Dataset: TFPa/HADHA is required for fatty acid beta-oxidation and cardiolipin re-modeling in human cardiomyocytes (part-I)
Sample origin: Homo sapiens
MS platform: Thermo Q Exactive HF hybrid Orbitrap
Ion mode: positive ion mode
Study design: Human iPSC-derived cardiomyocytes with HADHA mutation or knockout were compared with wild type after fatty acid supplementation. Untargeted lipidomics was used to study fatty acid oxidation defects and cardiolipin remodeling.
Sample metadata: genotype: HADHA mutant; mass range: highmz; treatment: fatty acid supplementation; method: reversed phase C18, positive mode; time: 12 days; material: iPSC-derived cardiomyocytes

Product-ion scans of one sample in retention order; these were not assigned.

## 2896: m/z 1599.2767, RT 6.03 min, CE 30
86.096[17]
125.000[6]
146.982[18]
184.073[100]
627.533[7]
628.534[5]
751.524[5]
788.616[8]
810.598[16]
811.595[14]

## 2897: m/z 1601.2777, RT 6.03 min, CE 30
86.096[14]
125.000[6]
146.982[6]
184.073[100]
185.077[11]
789.618[4]
811.596[4]
812.600[4]
1601.265[5]

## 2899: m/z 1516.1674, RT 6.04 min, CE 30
86.096[7]
125.000[3]
184.073[100]
788.616[23]

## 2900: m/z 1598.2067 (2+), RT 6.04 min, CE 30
86.096[24]
146.982[50]
184.073[12]
198.090[4]
605.551[16]
627.532[40]
751.524[33]
802.634[4]
810.598[100]
1598.205[47]

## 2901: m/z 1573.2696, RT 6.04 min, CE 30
86.096[11]
125.000[6]
184.073[100]
785.663[4]
788.616[9]

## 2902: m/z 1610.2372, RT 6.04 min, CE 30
86.096[10]
125.000[4]
184.073[100]
788.620[5]
814.631[8]
822.638[5]
1610.242[4]

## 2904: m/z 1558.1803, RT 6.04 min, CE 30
86.097[8]
125.000[4]
184.073[100]
185.077[7]
788.618[9]
789.621[9]

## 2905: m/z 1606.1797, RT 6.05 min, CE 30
86.096[23]
146.982[34]
184.073[100]
185.077[8]
627.529[12]
628.540[9]
751.525[11]
788.616[8]
810.598[38]
811.601[33]

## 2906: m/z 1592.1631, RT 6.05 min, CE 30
71.086[4]
81.070[6]
86.096[4]
91.054[5]
95.086[6]
105.070[4]
184.073[30]
304.202[5]
655.566[100]
796.599[6]

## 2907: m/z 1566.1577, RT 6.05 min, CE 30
71.086[5]
81.070[8]
95.086[7]
105.070[6]
109.101[6]
184.073[58]
341.305[20]
629.550[68]
655.566[100]
788.609[8]

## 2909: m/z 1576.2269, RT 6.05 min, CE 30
86.096[9]
125.000[5]
184.073[100]
185.077[6]
788.616[13]
789.619[12]

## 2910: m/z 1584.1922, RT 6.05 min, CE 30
86.096[9]
125.000[4]
184.073[100]
788.616[21]

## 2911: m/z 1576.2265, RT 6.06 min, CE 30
86.096[11]
125.000[5]
184.073[100]
788.616[25]
1576.224[9]

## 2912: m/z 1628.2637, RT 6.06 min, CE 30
86.096[10]
125.000[5]
184.073[100]
810.595[3]
814.633[15]
1628.251[6]

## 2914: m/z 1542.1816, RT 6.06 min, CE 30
86.097[8]
184.073[100]
341.304[9]
342.306[6]
629.550[18]
630.554[24]
631.559[11]
788.616[15]
789.621[5]
814.636[5]

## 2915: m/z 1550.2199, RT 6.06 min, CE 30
86.097[10]
125.000[5]
184.073[100]
655.565[4]
762.600[8]
788.615[11]
1550.204[7]

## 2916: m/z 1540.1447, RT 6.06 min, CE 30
71.086[6]
81.070[7]
85.101[6]
86.096[6]
93.070[9]
95.086[12]
184.073[60]
341.305[32]
629.550[100]
788.616[13]

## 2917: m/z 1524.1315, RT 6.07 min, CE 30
81.070[12]
91.054[10]
95.086[14]
184.073[34]
337.274[16]
341.305[13]
365.305[14]
629.550[31]
630.555[11]
655.566[100]

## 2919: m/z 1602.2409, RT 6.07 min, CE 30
86.096[11]
125.000[6]
184.073[100]
185.077[6]
788.615[6]
789.618[5]
814.632[6]
815.634[6]

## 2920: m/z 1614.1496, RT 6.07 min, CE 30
164.009[21]
184.074[100]
304.209[20]
629.556[22]
630.554[17]
655.564[45]
656.568[40]
677.545[16]
818.567[27]
819.565[27]

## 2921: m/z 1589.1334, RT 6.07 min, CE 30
120.966[40]
164.008[56]
184.074[100]
341.304[27]
629.551[51]
630.554[46]
792.548[37]
793.548[27]
818.573[45]
819.573[51]

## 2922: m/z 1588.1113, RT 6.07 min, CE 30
86.096[10]
120.966[10]
164.008[16]
184.073[100]
185.077[15]
629.552[26]
651.532[9]
677.547[13]
792.549[17]
818.567[21]

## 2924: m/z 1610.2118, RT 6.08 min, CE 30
86.096[10]
125.000[5]
184.073[100]
185.077[6]
814.641[9]
815.638[10]

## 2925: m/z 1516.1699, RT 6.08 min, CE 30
86.097[7]
184.074[100]
185.076[7]
304.210[11]
788.610[9]
789.626[11]

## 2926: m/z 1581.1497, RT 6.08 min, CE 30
86.096[30]
146.982[58]
184.073[100]
185.077[12]
304.195[9]
627.530[13]
751.523[13]
752.526[11]
810.598[59]
811.599[54]

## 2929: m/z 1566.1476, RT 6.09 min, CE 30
71.086[9]
81.070[11]
85.101[7]
91.054[8]
93.070[10]
95.086[13]
109.101[7]
341.305[25]
629.550[63]
655.566[100]

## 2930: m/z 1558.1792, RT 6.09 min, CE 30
86.096[8]
125.000[4]
184.073[100]
788.617[22]

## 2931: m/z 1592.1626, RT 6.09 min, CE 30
71.086[4]
81.070[6]
91.054[5]
93.070[4]
95.086[7]
109.101[4]
184.073[9]
655.566[100]
681.580[4]
796.579[4]

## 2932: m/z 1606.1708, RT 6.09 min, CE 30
86.097[32]
146.982[85]
184.073[100]
304.214[18]
627.531[23]
751.519[17]
810.594[42]
811.602[42]
836.612[19]
837.610[22]

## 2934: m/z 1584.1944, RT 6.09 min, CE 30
86.096[8]
125.000[4]
184.073[100]
788.617[15]
814.647[9]

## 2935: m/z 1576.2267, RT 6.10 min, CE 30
86.096[11]
125.000[5]
184.073[100]
788.616[22]
1576.222[7]

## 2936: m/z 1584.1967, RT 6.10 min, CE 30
86.096[8]
125.000[4]
184.073[100]
185.077[5]
788.616[8]
789.619[8]
814.644[6]
815.649[6]

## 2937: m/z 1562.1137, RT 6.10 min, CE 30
120.966[36]
164.008[46]
184.074[22]
304.203[15]
651.531[42]
652.533[37]
749.506[18]
750.509[17]
792.551[92]
793.555[100]

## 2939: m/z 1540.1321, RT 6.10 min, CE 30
71.085[4]
81.070[5]
93.070[4]
95.086[7]
107.085[3]
109.101[3]
184.073[4]
341.305[26]
629.550[100]
770.571[4]

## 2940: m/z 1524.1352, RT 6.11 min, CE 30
81.070[13]
95.086[21]
184.073[15]
304.219[17]
341.306[27]
364.263[6]
365.305[15]
391.321[35]
629.551[100]
655.563[29]

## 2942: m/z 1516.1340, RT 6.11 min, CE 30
81.070[22]
95.086[25]
109.101[9]
123.117[9]
184.073[61]
304.191[11]
579.534[78]
580.538[63]
655.566[95]
656.571[100]

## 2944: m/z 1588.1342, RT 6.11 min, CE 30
120.966[73]
164.008[100]
184.073[94]
304.207[58]
629.553[58]
678.548[53]
792.549[73]
793.558[64]
818.563[87]
819.574[89]

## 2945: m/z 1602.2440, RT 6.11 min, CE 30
86.097[11]
125.000[7]
184.073[100]
185.077[6]
304.221[6]
788.608[5]
789.621[5]
814.633[7]
815.631[6]

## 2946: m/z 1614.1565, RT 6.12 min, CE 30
86.096[8]
164.008[13]
184.073[100]
304.202[19]
341.304[7]
629.552[33]
655.566[34]
677.547[16]
712.682[6]
818.567[28]

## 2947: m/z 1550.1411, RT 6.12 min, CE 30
81.070[5]
86.096[13]
95.085[11]
184.073[100]
304.223[12]
391.320[17]
613.557[5]
655.565[50]
710.796[4]
788.609[5]

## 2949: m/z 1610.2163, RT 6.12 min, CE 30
86.097[8]
184.074[100]
185.077[7]
304.216[9]
712.952[3]
814.626[8]
815.630[8]
840.547[7]
841.548[8]

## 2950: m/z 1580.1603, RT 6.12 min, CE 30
86.096[30]
146.982[66]
184.073[79]
185.076[8]
304.185[10]
304.222[31]
627.529[30]
712.375[11]
751.518[32]
810.598[100]

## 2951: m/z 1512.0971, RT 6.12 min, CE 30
120.966[45]
164.008[68]
184.073[23]
304.213[32]
579.536[18]
651.531[51]
699.496[9]
742.535[65]
749.496[9]
792.553[100]

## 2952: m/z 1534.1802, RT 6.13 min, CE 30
86.096[7]
184.073[100]
304.214[6]
764.513[10]
814.513[9]
814.633[12]

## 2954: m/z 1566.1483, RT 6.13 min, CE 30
81.070[11]
86.097[12]
95.086[7]
109.101[5]
184.074[77]
304.224[15]
341.305[15]
629.552[54]
655.567[100]
788.608[12]

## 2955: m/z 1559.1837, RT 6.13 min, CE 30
86.096[3]
125.000[3]
184.073[100]
185.077[7]
304.190[3]
304.230[4]
788.611[10]
789.613[8]

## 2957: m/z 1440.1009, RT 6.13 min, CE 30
71.086[3]
95.085[7]
109.101[3]
304.202[6]
579.534[100]
579.639[3]

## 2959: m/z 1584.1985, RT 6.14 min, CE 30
86.096[11]
125.000[4]
184.073[100]
304.210[11]
789.614[3]
814.636[7]
815.646[3]

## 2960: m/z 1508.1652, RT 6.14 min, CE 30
86.096[10]
125.000[3]
184.073[100]
304.188[4]
304.229[6]
788.617[29]

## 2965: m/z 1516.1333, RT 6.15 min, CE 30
95.086[21]
109.102[14]
184.074[87]
260.666[10]
304.219[42]
341.307[15]
579.534[86]
605.553[33]
629.549[16]
655.564[100]

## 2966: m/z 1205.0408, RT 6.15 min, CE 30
304.225[5]
588.532[100]
599.500[7]
639.496[75]
710.629[3]

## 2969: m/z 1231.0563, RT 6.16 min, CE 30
304.223[10]
588.532[90]
665.512[100]

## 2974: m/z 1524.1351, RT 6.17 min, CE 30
81.070[7]
93.070[6]
95.086[8]
184.074[19]
304.197[17]
387.288[70]
392.292[28]
605.551[100]
629.553[13]
778.593[6]

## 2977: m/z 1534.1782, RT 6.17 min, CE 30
86.096[8]
125.000[6]
184.073[100]
304.201[9]
788.619[11]
814.631[3]

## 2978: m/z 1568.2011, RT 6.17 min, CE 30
86.096[10]
184.073[100]
304.216[8]
790.528[3]
814.631[15]
822.647[4]

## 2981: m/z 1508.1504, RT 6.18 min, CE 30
81.070[14]
95.086[11]
184.073[81]
304.189[11]
363.289[28]
364.262[30]
391.320[100]
392.296[7]
613.554[18]
754.572[11]

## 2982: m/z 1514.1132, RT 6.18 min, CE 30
95.086[4]
120.966[36]
164.008[46]
184.074[14]
304.190[7]
605.549[26]
627.531[37]
725.507[13]
760.576[3]
768.551[100]

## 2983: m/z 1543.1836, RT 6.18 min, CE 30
86.097[9]
184.073[100]
185.077[4]
304.208[12]
605.550[11]
606.549[4]
655.562[13]
656.568[12]
788.613[9]
789.618[4]

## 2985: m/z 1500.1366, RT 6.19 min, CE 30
81.070[13]
83.086[8]
93.070[7]
95.086[18]
97.101[8]
109.101[8]
363.289[9]
364.261[18]
391.321[45]
605.550[100]

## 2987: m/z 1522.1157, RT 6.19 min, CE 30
120.966[72]
164.008[84]
184.074[30]
304.204[23]
605.555[26]
627.534[39]
725.506[19]
733.509[32]
768.552[100]
776.556[79]
